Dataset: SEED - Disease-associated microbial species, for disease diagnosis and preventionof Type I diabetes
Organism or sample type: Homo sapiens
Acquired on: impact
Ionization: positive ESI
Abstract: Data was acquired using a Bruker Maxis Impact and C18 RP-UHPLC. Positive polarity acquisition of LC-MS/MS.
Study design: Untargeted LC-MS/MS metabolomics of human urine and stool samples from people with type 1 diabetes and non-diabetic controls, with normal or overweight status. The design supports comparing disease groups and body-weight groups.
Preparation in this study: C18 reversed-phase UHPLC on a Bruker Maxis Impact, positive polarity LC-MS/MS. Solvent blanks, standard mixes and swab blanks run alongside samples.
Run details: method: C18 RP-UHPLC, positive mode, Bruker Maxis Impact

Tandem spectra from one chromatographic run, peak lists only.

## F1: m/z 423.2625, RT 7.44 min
++++ above 50% of base peak	180.9949
+++ 15-50%	152.9992	162.9840	199.0060
++ 4-15%	134.9879	181.9981	237.0594

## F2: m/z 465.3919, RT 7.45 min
++++ above 50% of base peak	89.0618	133.0901	252.1739
+++ 15-50%	85.1035	161.0681	177.1174	180.9960	463.3174
++ 4-15%	71.0877	134.0925	195.1296	207.0605	233.0762	251.0876	274.1894	277.1057	283.1850	289.1735	296.1987	318.2133	321.1331	333.1969

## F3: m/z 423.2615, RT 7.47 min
++++ above 50% of base peak	180.9945
+++ 15-50%	152.9987	162.9835	199.0054
++ 4-15%	134.9875	181.9980	237.0587

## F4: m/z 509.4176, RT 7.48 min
++++ above 50% of base peak	296.2009
+++ 15-50%	89.0618	133.0888	296.7035	367.0927	441.1679	507.3212
++ 4-15%	85.1035	134.0936	177.1164	183.2162	205.0956	257.0541	274.1888	297.2042	339.0979	341.1138	369.1819	385.1049	397.1771	442.1683	445.2460

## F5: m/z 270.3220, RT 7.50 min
++++ above 50% of base peak	210.9744	228.9846	270.3231
+++ 15-50%	192.9631	257.0520
++ 4-15%	145.9971	154.9459	161.0690	163.0306	172.9571	174.9509	181.0432	182.9775	190.9696	200.9919	208.9553	226.9680	239.0437	244.9800	246.9971	251.0862	267.0353

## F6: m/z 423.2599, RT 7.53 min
++++ above 50% of base peak	180.9934
+++ 15-50%	152.9983	162.9830	199.0047
++ 4-15%	89.0615	133.0893	134.9868	237.0585
+ below 4%	71.0863	85.1028	154.0019	177.1161	181.9975	239.1551

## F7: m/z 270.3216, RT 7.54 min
++++ above 50% of base peak	270.3203
+++ 15-50%	163.0325
++ 4-15%	71.0861	85.1007	119.0063	161.0677	181.0428	192.9626	207.0630	210.9713	228.9807	233.0747	251.0801

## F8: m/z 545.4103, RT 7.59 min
++++ above 50% of base peak	545.4109
+ below 4%	487.3677	503.3348	543.3953

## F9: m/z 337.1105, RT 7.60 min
++++ above 50% of base peak	337.1105
++ 4-15%	95.0864	107.0866	158.9309	161.0683	207.0579	227.1127	233.0699	250.9430	256.1629	277.1042	318.2129

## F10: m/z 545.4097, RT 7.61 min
++++ above 50% of base peak	545.4109
+ below 4%	487.3682	503.3333	543.3945

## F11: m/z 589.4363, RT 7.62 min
++++ above 50% of base peak	589.4376
+ below 4%	409.3508	547.3610	587.4225

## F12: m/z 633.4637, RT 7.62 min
++++ above 50% of base peak	633.4648
+ below 4%	591.3887	631.4474

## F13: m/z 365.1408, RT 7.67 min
++++ above 50% of base peak	365.1417
++ 4-15%	142.9413	174.0767	207.0571	233.0713	251.0839	277.0938	362.2393	362.7369
+ below 4%	243.1006

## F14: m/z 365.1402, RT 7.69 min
++++ above 50% of base peak	365.1410
++ 4-15%	105.0342	243.1035	251.0825	362.2393	363.2506
+ below 4%	142.9403	207.0541

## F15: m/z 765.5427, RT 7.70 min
++++ above 50% of base peak	765.5427
+ below 4%	337.1078	449.2567	762.5005	763.4672	763.5125

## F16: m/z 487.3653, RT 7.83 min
++++ above 50% of base peak	487.3644
+++ 15-50%	485.3475
+ below 4%	367.2554	385.2710	401.1750	469.3360	484.3113

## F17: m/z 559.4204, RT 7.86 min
++++ above 50% of base peak	559.4219
++ 4-15%	557.4055
+ below 4%	261.1450	526.3456	555.8752	556.3804	557.3578

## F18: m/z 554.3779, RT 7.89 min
++++ above 50% of base peak	554.3776
+ below 4%	117.0941	133.0871	175.1354	177.1152	327.2076	441.3240	551.3646	551.8675	552.3693

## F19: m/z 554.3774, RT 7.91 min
++++ above 50% of base peak	554.3777
+ below 4%	117.0910	133.0873	175.1345	177.1139	327.2040	447.2997	505.3434	551.3749	551.8655	552.3784

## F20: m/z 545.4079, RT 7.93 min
++++ above 50% of base peak	545.4075
+ below 4%	543.3416	543.3901

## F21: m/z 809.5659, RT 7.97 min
++++ above 50% of base peak	809.5663
+ below 4%	89.0612	149.0600	337.1061	365.1394	383.3177	411.3630	449.3018	465.3286	493.3434	495.2632	805.5388	806.5220	807.5379

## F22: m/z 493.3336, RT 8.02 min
++++ above 50% of base peak	493.3346
+++ 15-50%	449.3052	491.3361
++ 4-15%	133.0878	363.1794	439.1955	440.2007	450.3145
+ below 4%	89.0570	177.1110	211.0965	251.0518	271.1682	283.1790	307.1150	383.1299	429.3418	441.2198	451.3328	490.3234

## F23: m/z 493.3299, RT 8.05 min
++++ above 50% of base peak	493.3331
+++ 15-50%	439.1990	449.3047	491.3375
++ 4-15%	89.0597	363.1816	383.1386	441.2182	450.3128	451.3130
+ below 4%	133.0874	177.1127	181.0906	207.0623	251.0465	307.1135	385.1469	440.2055	467.3169	468.3220	490.3309	490.3764

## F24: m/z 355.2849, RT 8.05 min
++++ above 50% of base peak	355.2860
++ 4-15%	90.9770	98.9755	116.9854	177.0083

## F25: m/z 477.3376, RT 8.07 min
++++ above 50% of base peak	477.3370
+++ 15-50%	251.0496	307.1134	363.1768
++ 4-15%	475.3414
+ below 4%	89.0579	109.1009	159.1175	161.1316	163.0767	252.0517	307.0687	308.1188	309.1273	364.1800	365.1744	419.2349	437.3089	474.3398

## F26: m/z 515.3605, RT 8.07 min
++++ above 50% of base peak	515.3611
+++ 15-50%	477.3383
++ 4-15%	478.3431	513.3720
+ below 4%	251.0466	363.1766	397.2953	419.2370	453.3004	457.3547	471.3436	479.3492	512.3688	512.4023

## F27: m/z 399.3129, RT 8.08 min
++++ above 50% of base peak	399.3132
++ 4-15%	337.1073	397.2978
+ below 4%	163.0771	311.2924

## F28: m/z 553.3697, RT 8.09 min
++++ above 50% of base peak	550.3838	553.3710
+++ 15-50%	551.3842
++ 4-15%	549.3820
+ below 4%	89.0627	133.0861	399.3220	429.3417	551.2798

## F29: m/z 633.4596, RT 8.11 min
++++ above 50% of base peak	633.4589
+++ 15-50%	631.4261
++ 4-15%	630.4263	631.9282
+ below 4%	95.0858	129.0175	165.0932	319.2293	333.1712	335.1881	335.2189	336.2270	567.2760	585.3072	609.2966	630.3365	630.9085

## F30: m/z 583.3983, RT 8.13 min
++++ above 50% of base peak	583.3987
+ below 4%	117.0922	175.1343	447.2993	519.2664	580.3926	580.8929	581.2998	581.3984

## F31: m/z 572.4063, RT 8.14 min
++++ above 50% of base peak	569.4053
+++ 15-50%	117.0905	175.1338	331.2120	389.2534	447.2911	505.3353	563.3754	569.3028	569.8672	570.4108
++ 4-15%	81.0318	233.1735	261.1271	313.2047	406.2193	463.1685	487.3217	501.3806	503.2996	519.2422

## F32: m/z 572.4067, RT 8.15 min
++++ above 50% of base peak	569.4066	570.4124
+++ 15-50%	117.0913	175.1340	313.2030	331.2097	389.2532	447.2991	505.3340	563.3849
++ 4-15%	81.0304	99.0804	115.0757	139.0766	233.1767	255.1562	337.1053	371.2488	390.2574	448.3081	561.3649	569.8817

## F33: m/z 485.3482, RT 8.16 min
++++ above 50% of base peak	485.3478
+++ 15-50%	483.3510
++ 4-15%	482.3215
+ below 4%	471.3527

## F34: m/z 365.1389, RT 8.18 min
++++ above 50% of base peak	365.1396
++ 4-15%	243.1002
+ below 4%	105.0346	363.2230

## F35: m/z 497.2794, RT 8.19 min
++++ above 50% of base peak	497.2799
+++ 15-50%	441.2134
++ 4-15%	95.0858	329.0898	385.1507	442.2213	494.3345	495.2589	495.3420	495.3611
+ below 4%	109.1034	139.0774	269.1386	386.1525	494.3643

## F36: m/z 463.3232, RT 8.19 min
++++ above 50% of base peak	463.3222
+++ 15-50%	461.3261
+ below 4%	161.1345	443.3543	460.3611

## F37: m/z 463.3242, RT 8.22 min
++++ above 50% of base peak	463.3220
+++ 15-50%	461.3272
+ below 4%	131.0866	142.0608	199.0266	293.1390

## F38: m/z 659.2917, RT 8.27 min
++++ above 50% of base peak	657.4581	659.2928
++ 4-15%	601.3182	656.4472
+ below 4%	317.1760	655.4653	657.3162

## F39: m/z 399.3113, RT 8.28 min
++++ above 50% of base peak	399.3115
++ 4-15%	337.1090	397.2969
+ below 4%	163.0777

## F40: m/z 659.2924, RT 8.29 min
++++ above 50% of base peak	659.2916
+++ 15-50%	657.4596
+ below 4%	133.1022	305.1705	391.1699	487.3667	601.3115	655.4332	656.4431

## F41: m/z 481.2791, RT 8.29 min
++++ above 50% of base peak	479.2680
+++ 15-50%	423.2028	479.3401	481.2787
++ 4-15%	367.1417	375.3283	421.3144	423.1531	424.2014	425.2222	439.3226	443.3159	465.3340	478.3309

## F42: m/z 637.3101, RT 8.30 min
++++ above 50% of base peak	581.2458
+++ 15-50%	337.0270	393.0891	525.1854	582.2521	634.4445	635.4207	637.3080
++ 4-15%	147.1188	239.0527	394.0949	469.1183	526.1896	634.9186
+ below 4%	89.0583	189.1642	226.9507	260.9944	337.1057	338.0323	371.1638	583.2578

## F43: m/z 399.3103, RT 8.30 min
++++ above 50% of base peak	399.3104
+++ 15-50%	397.2989
++ 4-15%	105.0342	163.0777	337.1041
+ below 4%	147.1157

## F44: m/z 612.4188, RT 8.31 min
++++ above 50% of base peak	612.4189
++ 4-15%	609.4162
+ below 4%	117.0918	179.0686	233.1791	259.0356	269.1391	275.0306	315.0995	317.1764	331.0937	389.1758	447.2956	505.3313	561.2542	563.3872	609.2899	609.3570	609.8440	609.9178	610.0279	610.4171

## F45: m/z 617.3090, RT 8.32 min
++++ above 50% of base peak	617.3104
+++ 15-50%	269.1399	315.0999	540.0094	614.4364	615.4417
++ 4-15%	179.0707	259.0361	275.0309	317.1759	331.0951	389.1723	393.9739	477.9962	487.1742	543.2352	558.0205	561.2476	613.4246	613.9252
+ below 4%	351.1454	475.9961

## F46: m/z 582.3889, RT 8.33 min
++++ above 50% of base peak	582.3899
++ 4-15%	262.9982	579.4052	580.3875
+ below 4%	115.0758	203.1447	244.9866	283.2682	399.3094	532.8395	533.3510	535.2987	580.8884

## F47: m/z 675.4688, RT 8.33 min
++++ above 50% of base peak	675.4683
+++ 15-50%	365.1384	673.4879
++ 4-15%	337.1077	672.4769
+ below 4%	133.0871	283.2719	337.0678	349.1926	366.1404	671.9487	672.9457

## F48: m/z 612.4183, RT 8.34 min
++++ above 50% of base peak	612.4187
+ below 4%	117.0917	167.0706	175.1349	179.0685	209.0565	259.0363	265.1212	269.1379	315.1000	317.1772	389.1696	389.2570	561.2432	609.3403	609.4116	609.9135	610.3459	610.4163

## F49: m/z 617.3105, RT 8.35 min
++++ above 50% of base peak	617.3102
+++ 15-50%	269.1378	315.1000	561.2491	614.4316
++ 4-15%	179.0698	259.0352	275.0315	316.1021	317.1759	331.0930	333.1096	389.1737	475.9973	477.9929	487.1782	515.2432	540.0085	543.2355	558.0192	613.9250	615.4352

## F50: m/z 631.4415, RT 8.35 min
++++ above 50% of base peak	631.4426
+++ 15-50%	629.4611
++ 4-15%	629.4118
+ below 4%	117.0918	175.1314	186.1267	195.1030	233.1784	313.1973	331.2116	333.1667	335.1836	335.2225	389.2560	505.2885	505.3300	563.3802	589.3483	609.3059	621.4293	627.9228	628.4439

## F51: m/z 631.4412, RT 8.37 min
++++ above 50% of base peak	631.4433
+++ 15-50%	629.4613
+ below 4%	99.0794	115.0731	117.0916	175.1356	176.1397	186.1246	233.1740	313.2027	331.2106	333.1721	389.2497	447.2989	493.2980	505.3350	563.3788	621.4296	627.9346	628.4143	628.4500	628.9203

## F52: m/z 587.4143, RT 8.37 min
++++ above 50% of base peak	587.4159
+++ 15-50%	585.4365
+ below 4%	117.0904	143.0357	171.0289	189.0407	209.0620	227.0925	233.0887	245.1029	261.1391	323.1511	379.2095	397.2224	399.2639	519.2610	533.2451	534.2612	558.0244	584.3681	584.4299	584.8983

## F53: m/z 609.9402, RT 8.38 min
++++ above 50% of base peak	607.4203
+++ 15-50%	117.0901	175.1352	186.1268	209.0580	215.1276	233.1787	265.1228	331.2135	389.2571	417.2407	447.2974	505.3387	563.3795	606.4039	608.4278
++ 4-15%	157.1054	283.2689	321.1919	448.2924	506.3405	607.3269

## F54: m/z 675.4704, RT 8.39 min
++++ above 50% of base peak	673.4888	675.4673
+++ 15-50%	337.1077	365.1390	672.4434
++ 4-15%	672.9465	673.3779	673.9326
+ below 4%	349.1884	365.0947	366.1505	529.3756	671.9402	672.3679	673.2479

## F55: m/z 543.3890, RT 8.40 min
++++ above 50% of base peak	543.3918
++ 4-15%	541.4094
+ below 4%	217.1049	223.0623	499.3343	501.3493	505.2936	540.4006	541.2802

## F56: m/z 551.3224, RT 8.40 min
++++ above 50% of base peak	551.3235
++ 4-15%	449.2556	451.2672	477.2499	495.2622	549.3097
+ below 4%	157.0173	347.1874	384.2041	419.1695	447.2903	450.2590	452.2669	478.2528	481.3321	493.2417	507.3595	548.3654	549.3746

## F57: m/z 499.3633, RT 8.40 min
++++ above 50% of base peak	499.3640
++ 4-15%	497.2792	497.3831
+ below 4%	201.0931	243.1222	244.1235	300.8892	415.3326	441.2226	455.3501	457.3272	483.3435

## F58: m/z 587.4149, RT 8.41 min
++++ above 50% of base peak	587.4174
++ 4-15%	585.4388
+ below 4%	251.0591	261.1323	317.1721	331.1761	411.3629	505.2932	519.2682	535.2983	541.2892	558.0189	583.8918	584.3874	584.4388	584.8929	585.3310

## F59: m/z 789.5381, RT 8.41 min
++++ above 50% of base peak	789.5393
+ below 4%	309.2819	310.2832	337.1067	365.1370	445.2374	475.3192	477.3368	786.5122	787.4667	787.5426	787.9407

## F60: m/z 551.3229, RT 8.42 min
++++ above 50% of base peak	551.3225
++ 4-15%	449.2533	451.2697	477.2480	495.2632	549.3035	549.3806
+ below 4%	133.0866	384.2078	393.1858	395.2079	421.1859	449.2090	450.2564	452.2680	477.1926	478.2512	493.2469	496.2611	507.3493	519.3031	548.3625
